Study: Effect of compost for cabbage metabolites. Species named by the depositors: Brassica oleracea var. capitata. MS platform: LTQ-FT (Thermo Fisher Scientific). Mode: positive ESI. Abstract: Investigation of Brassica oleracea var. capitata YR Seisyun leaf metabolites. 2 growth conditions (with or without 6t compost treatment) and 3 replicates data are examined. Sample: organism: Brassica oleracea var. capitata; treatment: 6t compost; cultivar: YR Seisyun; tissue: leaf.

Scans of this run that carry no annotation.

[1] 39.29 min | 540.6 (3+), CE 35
strong (>30%): 374.9 472.0 486.1 519.3 736.7
medium (5-30%): 160.1 283.1 340.5 375.5 454.4 522.2 524.8 671.3 994.2

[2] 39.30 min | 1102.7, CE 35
strong (>30%): 647.4 665.3 666.3 1084.6
medium (5-30%): 485.3 486.2 504.1 607.2 648.4 891.5 892.5 1043.5 1044.4 1083.6

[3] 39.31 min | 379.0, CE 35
strong (>30%): 310.0 311.0

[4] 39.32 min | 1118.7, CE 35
strong (>30%): 529.5 682.5 745.3 763.5 807.2
medium (5-30%): 485.4

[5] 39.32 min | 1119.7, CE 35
strong (>30%): 485.1 602.4 677.3 765.3 863.6 910.6 1007.6 1101.4
medium (5-30%): 682.3 877.7 891.2 957.6 1062.8

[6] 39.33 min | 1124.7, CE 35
strong (>30%): 1065.7 1066.7
medium (5-30%): 994.7 995.7 1105.7 1106.7
weak (<5%): 863.6 864.6 948.7 1037.6 1038.7 1062.7 1095.7 1096.7

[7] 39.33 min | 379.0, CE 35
strong (>30%): 310.0 310.9

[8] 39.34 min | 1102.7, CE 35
strong (>30%): 647.3 665.3
medium (5-30%): 339.2 485.2 486.3 607.3 648.4 666.3 891.3 892.4 1043.5 1044.5 1083.6 1084.6

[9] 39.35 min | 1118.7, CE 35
strong (>30%): 502.4 568.3 652.8 962.4 1100.6
medium (5-30%): 810.7 938.3 948.4 1033.8 1045.4

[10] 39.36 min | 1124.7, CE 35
strong (>30%): 1065.7 1066.7
medium (5-30%): 994.6 995.6 1105.7 1106.7
weak (<5%): 863.6 864.6 898.6 899.5 1037.7 1038.6 1095.6 1096.6

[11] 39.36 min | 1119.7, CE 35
strong (>30%): 768.1 829.3 948.8 1034.4 1091.8 1101.4 1103.0 1108.0
medium (5-30%): 662.8 828.6 833.8 896.7

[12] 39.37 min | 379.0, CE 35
strong (>30%): 310.0 311.1

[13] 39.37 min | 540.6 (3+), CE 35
strong (>30%): 375.3 484.3 506.0 509.4 523.2
medium (5-30%): 240.7 267.7 434.6 464.2 476.1 483.3 490.8 494.7 513.5

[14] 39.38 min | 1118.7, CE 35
strong (>30%): 599.6 820.9 834.2 906.6 919.7 962.9 1059.8
medium (5-30%): 952.2 955.3 956.4 1091.6

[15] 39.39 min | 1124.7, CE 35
strong (>30%): 1065.7 1066.6
medium (5-30%): 995.6 1105.7 1106.7
weak (<5%): 863.5 864.5 898.5 994.6 1037.6 1038.6 1067.4 1095.7 1096.6

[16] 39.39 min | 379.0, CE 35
strong (>30%): 310.0 311.0

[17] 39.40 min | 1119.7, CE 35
strong (>30%): 763.8 816.1 831.8 962.7 977.4 1076.0
medium (5-30%): 633.5 683.5 706.8 783.6 796.1 928.7 960.8 1101.6

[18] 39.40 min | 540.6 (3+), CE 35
strong (>30%): 522.1 736.7
medium (5-30%): 188.2 226.4 428.5 447.3 449.5 452.9 465.4 466.1 483.3 505.2 509.2 523.6

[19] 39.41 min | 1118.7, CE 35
strong (>30%): 647.6 763.6 775.4 827.4 1002.2 1009.0 1028.6
medium (5-30%): 360.0 535.3 667.6 745.4 795.2 1029.5

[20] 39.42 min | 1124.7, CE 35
strong (>30%): 1065.7 1066.6
medium (5-30%): 994.6 995.6 1105.7 1106.7
weak (<5%): 863.6 864.5 898.6 899.6 1037.7 1038.7 1095.6 1096.6

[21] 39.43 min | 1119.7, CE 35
strong (>30%): 554.4 793.4 796.6 962.8 1061.9 1073.8 1091.5
medium (5-30%): 491.8 724.2 946.7 1005.6 1063.8 1089.6 1101.7

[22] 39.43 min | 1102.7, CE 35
strong (>30%): 647.3 665.3 666.3 1084.5
medium (5-30%): 485.3 486.3 607.2 648.3 892.3 971.6 989.4 1043.3 1044.4 1083.6

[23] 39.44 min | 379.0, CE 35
strong (>30%): 310.0 311.0

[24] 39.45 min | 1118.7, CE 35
strong (>30%): 477.9 809.4 816.7 876.4
medium (5-30%): 622.9 1007.5

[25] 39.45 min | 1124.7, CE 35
strong (>30%): 1065.7 1066.7
medium (5-30%): 994.6 995.7 1105.7 1106.7
weak (<5%): 863.5 864.5 899.7 1037.6 1038.6 1062.6 1095.6 1096.7

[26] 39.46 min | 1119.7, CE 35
strong (>30%): 763.7 949.3 1039.5 1091.7
medium (5-30%): 372.0 635.2 648.0 710.0 877.9 889.9 908.7 962.8 1037.5 1073.3

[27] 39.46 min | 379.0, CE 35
strong (>30%): 310.0 311.0

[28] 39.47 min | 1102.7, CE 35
strong (>30%): 665.3 666.3 1084.6
medium (5-30%): 339.2 485.2 486.3 607.3 647.3 648.4 891.5 892.5 1043.5 1044.5 1083.7

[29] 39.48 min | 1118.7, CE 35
strong (>30%): 502.1 536.3 782.1 849.5 907.6 908.2 989.3 991.7
medium (5-30%): 486.2

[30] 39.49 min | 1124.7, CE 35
strong (>30%): 1065.7 1066.6
medium (5-30%): 994.6 995.6 1105.7 1106.7
weak (<5%): 863.5 864.5 898.4 948.9 1037.7 1038.8 1095.7 1096.8

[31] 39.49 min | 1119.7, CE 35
strong (>30%): 722.4 811.0 877.3 910.6 920.7 962.5 1083.0 1101.2
medium (5-30%): 470.2 604.5 634.3 806.9 992.5 1000.8

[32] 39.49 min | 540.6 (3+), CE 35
strong (>30%): 173.2 306.9 343.1 349.2 392.7 466.0 491.6 495.1 513.4 522.4 736.3
medium (5-30%): 305.2 441.2 524.2

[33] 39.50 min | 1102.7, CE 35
strong (>30%): 647.3 665.3 666.3 1084.7
medium (5-30%): 485.3 486.2 607.3 648.4 891.3 892.5 971.5 1043.4 1044.5 1083.6

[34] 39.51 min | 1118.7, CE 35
strong (>30%): 474.2 501.6 668.4 776.7 956.5 1091.9
medium (5-30%): 665.3 683.3 908.4 1074.7

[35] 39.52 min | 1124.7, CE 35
strong (>30%): 1065.6 1066.6
medium (5-30%): 994.6 995.6 1105.7 1106.8
weak (<5%): 863.5 864.5 949.7 1037.7 1038.7 1062.8 1095.6 1096.6

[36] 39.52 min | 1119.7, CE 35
strong (>30%): 491.1 544.2 830.0 863.5 915.8 917.3 935.7 936.6 956.7 962.5 1008.8 1054.8 1074.0 1092.1

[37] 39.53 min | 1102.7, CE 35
strong (>30%): 665.3 666.3 1083.7
medium (5-30%): 485.2 486.3 607.3 647.3 648.3 891.4 892.5 970.4 1043.5 1044.5 1084.7

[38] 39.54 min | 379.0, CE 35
strong (>30%): 310.0 311.0

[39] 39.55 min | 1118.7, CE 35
strong (>30%): 600.7 609.5 740.2 878.2 903.6 997.2 1091.3
medium (5-30%): 524.8 770.7

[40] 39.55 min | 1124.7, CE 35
strong (>30%): 1065.7 1066.6
medium (5-30%): 994.7 995.6 1105.7 1106.6
weak (<5%): 863.6 864.6 898.6 1037.7 1038.6 1067.5 1095.7 1096.7

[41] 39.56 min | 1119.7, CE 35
strong (>30%): 522.4 593.0 654.3 663.6 701.3 794.6 877.4 910.3 957.4 963.6
medium (5-30%): 759.3 1007.3 1020.5 1091.7

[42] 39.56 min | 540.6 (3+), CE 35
strong (>30%): 522.5
medium (5-30%): 203.2 227.3 239.9 260.5 300.5 374.9 400.8 469.0 494.4 508.3 512.4 525.0 736.7

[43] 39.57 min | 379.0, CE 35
strong (>30%): 309.9 311.0

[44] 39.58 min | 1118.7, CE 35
strong (>30%): 485.1 619.3 644.3 667.4 682.4 762.3 944.3 1060.4 1100.4

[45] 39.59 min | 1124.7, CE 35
strong (>30%): 1065.7 1066.7
medium (5-30%): 994.6 995.7 1105.6 1106.7
weak (<5%): 863.5 864.7 898.5 899.6 1037.6 1038.6 1095.7 1096.6

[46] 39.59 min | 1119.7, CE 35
strong (>30%): 602.3 718.8 779.6 862.6 962.7 1061.8 1087.6 1091.6
medium (5-30%): 491.4 518.1 944.8 1013.2 1092.6 1102.0

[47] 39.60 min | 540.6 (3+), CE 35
strong (>30%): 327.4 441.4 510.8 523.5 679.8 736.5
medium (5-30%): 276.1 295.4 438.5 439.6 494.6 499.2 525.5 715.2

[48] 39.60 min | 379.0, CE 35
strong (>30%): 310.1 311.0

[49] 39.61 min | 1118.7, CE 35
strong (>30%): 637.8 681.2 910.7 1045.0 1072.0 1091.8 1100.5
medium (5-30%): 339.3 664.7 706.6 987.5

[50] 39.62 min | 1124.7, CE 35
strong (>30%): 1065.6 1066.6
medium (5-30%): 994.5 995.6 1105.7 1106.7
weak (<5%): 863.4 864.5 898.5 1037.6 1038.8 1061.7 1095.6 1096.7

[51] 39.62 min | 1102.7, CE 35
strong (>30%): 648.2 665.2 666.3 1084.7
medium (5-30%): 339.2 485.2 486.3 607.3 608.4 647.3 892.4 1043.7 1044.6 1083.6

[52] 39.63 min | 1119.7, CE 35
strong (>30%): 340.0 341.0 623.1 665.3 796.3 1008.9 1061.3 1091.6 1092.9 1101.0
medium (5-30%): 519.2 877.5 1092.2

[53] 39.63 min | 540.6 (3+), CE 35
strong (>30%): 154.0 223.2 327.4 358.4 373.5 453.0 491.3 523.3 679.9
medium (5-30%): 236.2 359.2 378.0 470.5 509.6

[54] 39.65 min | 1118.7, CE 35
strong (>30%): 681.3 877.6 995.6 1094.9
medium (5-30%): 712.5

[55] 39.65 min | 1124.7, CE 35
strong (>30%): 1065.7 1066.7
medium (5-30%): 994.6 995.6 1105.7 1106.7
weak (<5%): 863.5 864.5 899.5 1037.8 1038.6 1062.6 1095.7 1096.7

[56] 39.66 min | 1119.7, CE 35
strong (>30%): 650.7 654.4 810.4 962.9 1057.5 1061.7 1091.5 1092.5 1101.5
medium (5-30%): 324.0 719.1 795.4 938.2 1031.7

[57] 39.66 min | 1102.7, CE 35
strong (>30%): 665.3 666.4 1084.6
medium (5-30%): 339.3 485.3 486.3 607.3 608.4 647.3 648.4 892.4 971.5 1044.4 1083.7

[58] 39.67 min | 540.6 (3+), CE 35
strong (>30%): 736.7
medium (5-30%): 482.9 491.3 498.0 522.3 525.9 680.2 736.0 1066.4
weak (<5%): 409.2 474.9 523.5 583.3 1222.6

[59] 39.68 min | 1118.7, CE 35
strong (>30%): 413.7 682.5 776.4 811.2 829.5 956.5 978.3 1099.0
medium (5-30%): 602.4 643.4 668.6 775.3 828.6 1091.9

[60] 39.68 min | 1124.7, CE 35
strong (>30%): 1065.7 1066.7
medium (5-30%): 994.6 995.7 1105.7 1106.7
weak (<5%): 863.4 864.6 898.7 1037.7 1038.6 1067.7 1095.7 1096.7

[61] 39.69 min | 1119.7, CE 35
strong (>30%): 513.4 524.0 713.3 759.3 777.4 810.8 847.7 971.7 1088.1 1101.3
medium (5-30%): 430.3 455.3 497.3 833.3

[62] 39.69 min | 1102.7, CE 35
strong (>30%): 485.3 647.3 665.3 666.3 1084.6
medium (5-30%): 339.3 486.3 607.3 648.4 891.6 892.4 1043.6 1044.6 1083.6

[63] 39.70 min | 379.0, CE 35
strong (>30%): 310.0 311.0

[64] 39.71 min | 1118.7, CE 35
strong (>30%): 351.6 711.2 781.5 846.4 1076.0 1100.9
medium (5-30%): 902.7 928.9

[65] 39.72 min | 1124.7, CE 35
strong (>30%): 1065.6 1066.6
medium (5-30%): 994.6 995.6 1105.8 1106.7
weak (<5%): 863.6 864.6 899.6 1037.9 1038.8 1062.7 1095.7 1096.8

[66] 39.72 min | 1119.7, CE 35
strong (>30%): 670.5 709.0 758.9 777.9 811.0 875.6 911.9 960.4 1055.1 1091.5 1092.1
medium (5-30%): 467.2 583.6 1075.9

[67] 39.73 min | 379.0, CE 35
strong (>30%): 310.0 311.0

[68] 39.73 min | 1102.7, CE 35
strong (>30%): 665.2 666.3 1084.6
medium (5-30%): 339.2 485.3 486.2 607.4 608.4 647.2 648.3 892.4 1043.5 1044.5 1083.7

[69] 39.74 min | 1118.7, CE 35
strong (>30%): 530.9 618.9 722.8 776.3 896.8 955.8
medium (5-30%): 838.1

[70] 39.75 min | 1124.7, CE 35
strong (>30%): 1065.7 1066.7
medium (5-30%): 994.7 995.6 1105.7 1106.7
weak (<5%): 863.4 864.5 898.6 1037.7 1038.6 1062.7 1095.6 1096.6

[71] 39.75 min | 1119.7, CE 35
strong (>30%): 357.6 429.3 695.7 778.6 840.6 842.5 942.8 948.6 963.7 1003.4 1064.4 1076.0 1078.8 1092.4

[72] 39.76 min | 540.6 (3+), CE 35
strong (>30%): 197.4 265.4 327.2 379.2 438.5 466.2 512.4 513.6 523.6 524.5 563.7 709.5 784.7
medium (5-30%): 242.8

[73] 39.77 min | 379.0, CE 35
strong (>30%): 310.0 311.0

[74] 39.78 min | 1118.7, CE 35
strong (>30%): 674.1 816.4 956.6 1074.7 1089.6
medium (5-30%): 792.1 869.7

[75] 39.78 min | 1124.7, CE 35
strong (>30%): 1065.7 1066.6
medium (5-30%): 994.6 995.6 1105.7 1106.7
weak (<5%): 863.5 864.6 1037.6 1038.6 1062.8 1067.6 1095.7 1096.7

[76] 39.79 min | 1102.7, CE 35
strong (>30%): 647.3 665.3 666.4 1084.6
medium (5-30%): 339.2 485.3 486.3 607.3 648.4 891.4 892.4 1043.5 1044.5 1083.5

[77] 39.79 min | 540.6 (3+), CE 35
strong (>30%): 242.3 352.4 386.2 406.1 409.2 410.4 452.3 454.0 464.3 469.5 496.6 518.5 522.7 784.5

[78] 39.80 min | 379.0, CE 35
strong (>30%): 310.1 311.0

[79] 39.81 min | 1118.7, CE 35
strong (>30%): 487.3 584.5 606.9 763.2 879.7 906.8 1058.4

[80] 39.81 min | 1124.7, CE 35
strong (>30%): 1065.7 1066.7
medium (5-30%): 994.6 995.7 1105.7 1106.7
weak (<5%): 863.5 864.6 898.7 899.6 1037.8 1038.8 1095.7 1096.7

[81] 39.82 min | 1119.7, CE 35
strong (>30%): 332.3 494.4 797.5 812.1 1020.7 1087.4 1091.8 1095.6
medium (5-30%): 491.0 828.0 855.5 1093.0

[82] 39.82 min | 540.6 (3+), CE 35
strong (>30%): 289.1 308.2 393.4 463.1 482.4 504.8 510.2 522.1 523.5 582.8 736.4 801.1
medium (5-30%): 271.0 407.1

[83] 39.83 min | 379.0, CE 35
strong (>30%): 310.0 311.0

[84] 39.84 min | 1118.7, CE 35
strong (>30%): 487.5 663.4 971.2 1054.2 1100.9
medium (5-30%): 1087.1

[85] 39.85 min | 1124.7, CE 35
strong (>30%): 1065.6 1066.6
medium (5-30%): 994.6 995.6 1105.6 1106.7
weak (<5%): 864.6 949.7 1037.8 1038.8 1062.7 1067.6 1095.6 1096.6

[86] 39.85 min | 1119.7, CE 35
strong (>30%): 453.6 777.5 780.4 829.8 833.3 879.6 910.5 920.4 972.5 1006.7 1008.4 1092.6 1102.2
medium (5-30%): 1091.8

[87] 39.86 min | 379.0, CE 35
strong (>30%): 310.1 311.0

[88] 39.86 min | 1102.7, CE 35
strong (>30%): 665.2 666.4
medium (5-30%): 339.3 485.3 486.3 607.3 647.3 648.3 891.4 892.4 1043.3 1044.4 1083.6 1084.6

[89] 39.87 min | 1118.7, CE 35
strong (>30%): 477.4 571.5 606.2 809.6 813.8 872.6 894.8 971.3 1060.8
medium (5-30%): 681.9 907.3

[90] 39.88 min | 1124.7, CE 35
strong (>30%): 1065.8 1066.7
medium (5-30%): 994.7 995.7 1105.7 1106.6
weak (<5%): 863.5 864.4 898.4 1037.7 1038.6 1062.7 1095.6 1096.7

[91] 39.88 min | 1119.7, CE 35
strong (>30%): 618.3 777.2 1008.3 1069.4 1091.6 1104.8
medium (5-30%): 445.8 521.6 670.0 747.2 1007.0 1075.6 1092.6 1102.2
